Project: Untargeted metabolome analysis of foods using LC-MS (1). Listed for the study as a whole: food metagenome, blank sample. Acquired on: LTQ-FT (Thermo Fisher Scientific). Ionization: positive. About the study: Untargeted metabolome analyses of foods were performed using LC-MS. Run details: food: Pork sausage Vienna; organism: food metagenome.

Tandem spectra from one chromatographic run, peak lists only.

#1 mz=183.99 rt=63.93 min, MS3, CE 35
85.9652 (100)
124.9249 (78)
60.0120 (16)

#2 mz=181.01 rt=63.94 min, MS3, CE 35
120.9523 (100)
92.8949 (37)
148.9843 (24)
166.0613 (23)
137.9219 (18)
124.9461 (7)
90.9191 (6)

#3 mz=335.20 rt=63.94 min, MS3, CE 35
181.0341 (100)
167.0403 (8)
285.2454 (6)

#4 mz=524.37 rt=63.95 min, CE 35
506.5411 (100)
183.9856 (13)

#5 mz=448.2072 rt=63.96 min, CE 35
430.2390 (100)
334.2318 (56)
341.1747 (21)
365.9337 (17)
403.4390 (16)
369.2092 (15)
404.7787 (15)
433.3945 (14)
411.9328 (14)
281.2834 (12)
359.3018 (11)
385.0964 (10)
402.3326 (10)
399.0540 (10)

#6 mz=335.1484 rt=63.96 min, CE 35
181.0561 (100)
167.0224 (10)
285.1804 (7)
316.3231 (7)
303.2766 (3)
317.2477 (3)
271.1522 (3)
151.0763 (2)

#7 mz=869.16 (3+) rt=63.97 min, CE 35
1985.9137 (100)
1164.4073 (28)
1997.1862 (23)
1107.9241 (18)
776.6693 (18)
1991.9435 (15)
772.1356 (14)
809.5714 (12)
1973.6434 (12)
1108.6731 (10)
654.9084 (10)
1024.6240 (10)
1961.6300 (9)
828.6990 (9)

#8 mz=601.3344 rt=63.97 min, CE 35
584.0083 (100)
576.8343 (44)
255.1636 (39)
566.2884 (37)
244.1691 (35)
504.2618 (32)
571.3723 (28)
575.3733 (25)
556.1363 (25)
436.9905 (24)
543.2853 (24)
579.3742 (23)
287.0255 (17)
525.2421 (17)

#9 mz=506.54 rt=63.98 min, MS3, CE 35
447.3509 (100)
311.5269 (3)
181.0272 (3)
163.1121 (2)

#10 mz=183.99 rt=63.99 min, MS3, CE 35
124.8842 (100)
86.0041 (71)

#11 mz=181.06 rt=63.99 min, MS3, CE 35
120.9951 (100)
137.9777 (24)
166.0375 (24)
92.9776 (24)
148.9784 (18)
124.9961 (6)
102.9067 (4)
90.8468 (4)
135.0243 (3)
147.9484 (2)

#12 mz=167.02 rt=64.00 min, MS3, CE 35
151.3227 (100)
106.9312 (89)
97.1690 (35)
109.0632 (32)
123.1052 (26)
151.9522 (24)
124.2353 (14)
155.1329 (14)

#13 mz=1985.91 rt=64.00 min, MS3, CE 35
1906.1565 (100)
1902.5349 (97)
1963.7957 (85)
1947.6331 (73)
1971.7866 (66)
1954.2925 (58)
1818.0703 (54)
1978.1255 (44)
1976.4700 (41)
1807.7708 (40)
1918.2087 (35)
1890.2861 (27)
1974.4465 (27)
1820.9480 (26)

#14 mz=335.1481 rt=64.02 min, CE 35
181.0735 (100)
167.1241 (11)
316.3022 (5)
285.2171 (4)
317.2203 (3)
275.1237 (3)

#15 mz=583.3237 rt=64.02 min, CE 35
565.3682 (100)
341.2745 (27)
568.5843 (11)
339.4110 (10)
470.2091 (8)
395.2590 (6)
258.2196 (5)
317.1406 (5)
387.1655 (5)
528.5125 (5)
356.2526 (3)
423.1373 (3)

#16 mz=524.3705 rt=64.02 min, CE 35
507.5271 (100)
506.5201 (54)
184.0340 (10)
185.1331 (4)
490.0401 (3)
448.4615 (2)

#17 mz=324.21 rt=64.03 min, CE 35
268.1513 (100)
212.1016 (2)

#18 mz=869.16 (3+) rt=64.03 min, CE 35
1991.4283 (100)
1164.4871 (73)
809.8584 (65)
1912.6466 (60)
1108.1692 (60)
654.9729 (42)
776.7355 (36)
986.2505 (35)
1850.8927 (27)
1296.5724 (25)
1014.5761 (19)
986.9554 (18)
1213.9521 (17)
929.9990 (17)

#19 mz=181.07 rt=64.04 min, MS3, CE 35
120.9142 (100)
92.9501 (40)
149.0374 (29)
138.0328 (24)
166.0487 (21)
124.8933 (9)
91.0336 (6)
163.0361 (4)

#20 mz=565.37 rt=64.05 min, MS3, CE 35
341.3659 (100)
543.6331 (3)
550.1193 (3)
430.8566 (2)

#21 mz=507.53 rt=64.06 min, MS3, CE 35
448.3828 (100)
324.4767 (9)
447.3974 (8)
312.2185 (6)
352.9905 (5)

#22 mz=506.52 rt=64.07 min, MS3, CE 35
447.3087 (100)
448.4048 (33)
311.4631 (7)

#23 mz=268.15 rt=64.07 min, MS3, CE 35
212.0480 (100)
252.1664 (5)

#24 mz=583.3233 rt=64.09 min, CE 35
565.2178 (100)
341.3013 (52)
558.1152 (6)
520.3160 (5)
412.2075 (4)
421.4374 (3)
477.9286 (3)
464.4755 (2)
322.9617 (2)

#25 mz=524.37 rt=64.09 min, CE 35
507.4384 (100)
506.4421 (60)
184.0437 (11)
185.0755 (3)
508.5458 (2)
490.4617 (2)

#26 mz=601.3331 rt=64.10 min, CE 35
584.3563 (100)
203.9597 (98)
571.9109 (75)
297.1091 (56)
265.2107 (48)
343.3488 (38)
432.7873 (33)
540.2610 (28)
453.3384 (24)
583.1745 (24)
470.3770 (23)
585.3772 (22)
522.1508 (17)
388.1405 (16)

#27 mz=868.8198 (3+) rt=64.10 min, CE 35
1968.1722 (100)
655.1185 (40)
1985.5497 (34)
809.8138 (33)
1164.4509 (33)
776.7305 (27)
1997.1278 (25)
986.3607 (24)
1108.4713 (17)
1107.6740 (16)
1165.3424 (14)
1922.4646 (12)
828.7680 (12)
1296.5502 (10)

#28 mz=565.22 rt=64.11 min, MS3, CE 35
341.3871 (100)
547.3704 (6)
267.7422 (5)

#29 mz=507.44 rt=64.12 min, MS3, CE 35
448.3680 (100)
447.2541 (5)
335.3764 (4)
278.9883 (4)
421.2414 (3)
312.5929 (3)
350.4184 (3)
471.4498 (2)
436.3659 (2)

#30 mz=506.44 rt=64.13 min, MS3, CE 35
447.3227 (100)
448.4649 (99)
162.8926 (12)
311.1262 (10)
461.5963 (5)
312.3352 (4)
267.2944 (2)

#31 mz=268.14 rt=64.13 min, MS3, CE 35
212.0404 (100)
252.1885 (9)

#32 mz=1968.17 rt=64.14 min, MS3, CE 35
1948.9509 (100)
1810.7734 (66)
1945.0967 (29)
1866.5923 (14)
1923.4363 (8)
701.3315 (7)
1918.5842 (6)
1861.9280 (5)
1954.8098 (5)
1876.1257 (3)
1829.6973 (2)
1939.9226 (2)
1901.4885 (2)

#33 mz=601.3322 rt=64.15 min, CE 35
583.2601 (100)
497.9826 (21)
565.8887 (21)
488.4117 (14)
454.4915 (12)
564.6101 (11)
551.3798 (11)
491.1487 (9)
398.9788 (8)
547.1356 (8)
530.2096 (8)
480.3551 (7)
201.1810 (7)
556.2762 (7)

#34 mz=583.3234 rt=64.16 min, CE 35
565.2487 (100)
341.3831 (32)
497.1057 (2)

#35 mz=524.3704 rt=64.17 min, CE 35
507.4288 (100)
506.4557 (35)
184.0356 (13)
184.8474 (4)
354.9961 (3)
494.1696 (3)
367.7024 (2)

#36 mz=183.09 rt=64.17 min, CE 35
165.0001 (100)
146.8993 (47)
141.8914 (9)
128.9156 (7)
155.0269 (3)
122.8631 (3)

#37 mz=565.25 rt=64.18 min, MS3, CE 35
341.3867 (100)
547.4808 (4)
441.4442 (2)
529.2809 (2)

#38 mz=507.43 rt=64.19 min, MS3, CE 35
448.4168 (100)
447.5590 (34)
422.3324 (7)
236.4250 (5)
364.5169 (5)
328.2349 (4)
232.1740 (4)
464.9431 (4)
271.9595 (4)
179.9022 (3)
266.2661 (3)
353.3638 (3)

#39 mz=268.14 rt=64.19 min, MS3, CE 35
212.0195 (100)
252.1664 (9)

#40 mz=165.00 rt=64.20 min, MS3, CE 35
146.9425 (100)
128.9479 (31)
137.3210 (5)
123.0809 (4)
76.1641 (3)

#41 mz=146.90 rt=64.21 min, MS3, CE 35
68.9481 (100)
104.9174 (17)
107.1765 (12)
128.9744 (10)
102.9350 (5)

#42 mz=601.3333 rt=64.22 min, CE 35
583.4152 (100)
586.3022 (37)
582.8000 (35)
591.3898 (32)
565.2052 (27)
536.9258 (10)
572.1712 (8)
568.3990 (8)
310.3752 (8)
373.2451 (7)
509.0894 (7)
569.1739 (7)
454.2546 (7)
459.4421 (7)

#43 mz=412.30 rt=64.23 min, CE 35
395.4818 (100)
191.1532 (82)
394.2070 (79)
215.1115 (43)
209.2103 (38)
135.0387 (28)
144.9681 (24)
353.1871 (23)
237.1552 (17)
162.9804 (17)
233.0518 (13)
259.0496 (12)
205.1965 (12)
380.3181 (11)

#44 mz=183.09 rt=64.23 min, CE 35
165.0155 (100)
128.9725 (13)
141.8713 (10)
155.1042 (3)
123.0743 (2)

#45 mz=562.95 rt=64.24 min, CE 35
545.2509 (100)
456.9700 (32)
494.3854 (28)
381.4202 (21)
554.4437 (16)
505.5339 (16)
438.3475 (13)
508.8470 (11)
527.5546 (10)
443.7122 (9)
274.1461 (8)
501.1332 (7)
466.9838 (6)
250.9406 (5)

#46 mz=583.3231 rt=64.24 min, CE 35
566.3885 (100)
565.5097 (37)
342.3132 (21)
557.1946 (16)
548.4450 (15)
470.8293 (14)
447.9409 (6)
569.2415 (6)
538.1089 (6)
555.5157 (4)
520.0803 (4)
567.3111 (4)
525.1547 (4)
495.1068 (4)

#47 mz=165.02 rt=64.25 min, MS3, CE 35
146.9710 (100)
128.9016 (25)
119.9523 (6)
69.0481 (4)
123.2358 (4)
92.8876 (4)
98.9065 (3)

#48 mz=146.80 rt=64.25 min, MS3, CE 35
68.8346 (100)
129.0014 (56)
103.2083 (53)
111.1127 (17)

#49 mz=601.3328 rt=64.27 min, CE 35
583.4827 (100)
582.5447 (43)
540.9119 (11)
555.3849 (11)
482.8743 (10)
536.9376 (9)
495.9925 (8)
336.3979 (8)
452.2656 (7)
384.2723 (6)
451.0804 (6)
587.2095 (6)
441.3976 (5)
565.0817 (5)

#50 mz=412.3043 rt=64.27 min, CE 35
191.1648 (100)
395.4435 (59)
394.1215 (44)
353.2751 (42)
335.3206 (36)
233.1410 (30)
189.2052 (19)
144.8675 (18)
384.4344 (17)
209.2187 (17)
236.9311 (16)
135.0600 (15)
149.0448 (14)
279.1317 (14)

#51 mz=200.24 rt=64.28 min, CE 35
158.8715 (100)
70.9806 (43)
181.9543 (31)
84.9186 (31)
164.0675 (7)
156.1268 (7)
183.0295 (6)
153.9841 (6)
126.0096 (6)
152.0926 (5)
98.9840 (4)
82.1145 (2)
101.9406 (2)

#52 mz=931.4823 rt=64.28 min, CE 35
624.3088 (100)
462.3024 (50)
913.4703 (39)
606.4060 (38)
883.2212 (32)
891.7397 (22)
554.2564 (19)
853.3536 (18)
895.6186 (14)
264.2918 (11)
830.3506 (11)
444.5439 (8)
469.8895 (8)
588.6330 (8)

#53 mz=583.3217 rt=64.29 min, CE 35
566.2809 (100)
565.2679 (40)
342.4230 (25)
341.3376 (17)
470.5758 (14)
567.9873 (10)
498.5574 (7)
567.2613 (6)
538.0148 (5)
358.4116 (4)
575.9440 (4)
553.5118 (3)
578.1671 (3)
547.8019 (3)

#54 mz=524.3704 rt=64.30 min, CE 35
506.5607 (100)
184.1775 (8)

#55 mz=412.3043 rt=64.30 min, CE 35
191.1961 (100)
394.2766 (77)
215.2704 (52)
209.1590 (47)
395.2451 (42)
200.2360 (32)
316.0711 (18)
375.9777 (18)
143.0445 (14)
205.2335 (13)
343.8961 (12)
251.2180 (12)
398.4862 (11)
129.0486 (11)

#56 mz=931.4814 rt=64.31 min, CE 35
624.5377 (100)
282.0576 (93)
462.2299 (86)
680.4466 (61)
606.3630 (44)
358.8583 (37)
913.3704 (37)
570.6225 (33)
633.2230 (32)
885.2391 (23)
469.6955 (12)
444.2465 (12)
844.0403 (12)
426.3358 (8)

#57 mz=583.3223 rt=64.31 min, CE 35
566.2620 (100)
430.4051 (23)
568.3126 (14)
548.4092 (10)
382.1215 (10)
463.3830 (9)
351.3240 (8)
251.0130 (7)
371.7281 (6)
292.7385 (5)
330.3715 (4)
373.1767 (3)

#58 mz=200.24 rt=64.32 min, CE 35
84.9579 (100)
158.8588 (91)
70.9021 (85)
182.0726 (73)
158.1499 (28)
191.1611 (25)
98.9154 (22)
154.0585 (20)
163.0821 (9)
143.8603 (8)
185.9446 (7)
135.0391 (7)
156.0749 (5)
95.9653 (4)

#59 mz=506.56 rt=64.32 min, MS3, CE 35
447.3931 (100)
311.3800 (6)
180.9413 (3)
162.9906 (2)

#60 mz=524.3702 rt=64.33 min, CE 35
506.5396 (100)
184.0892 (14)
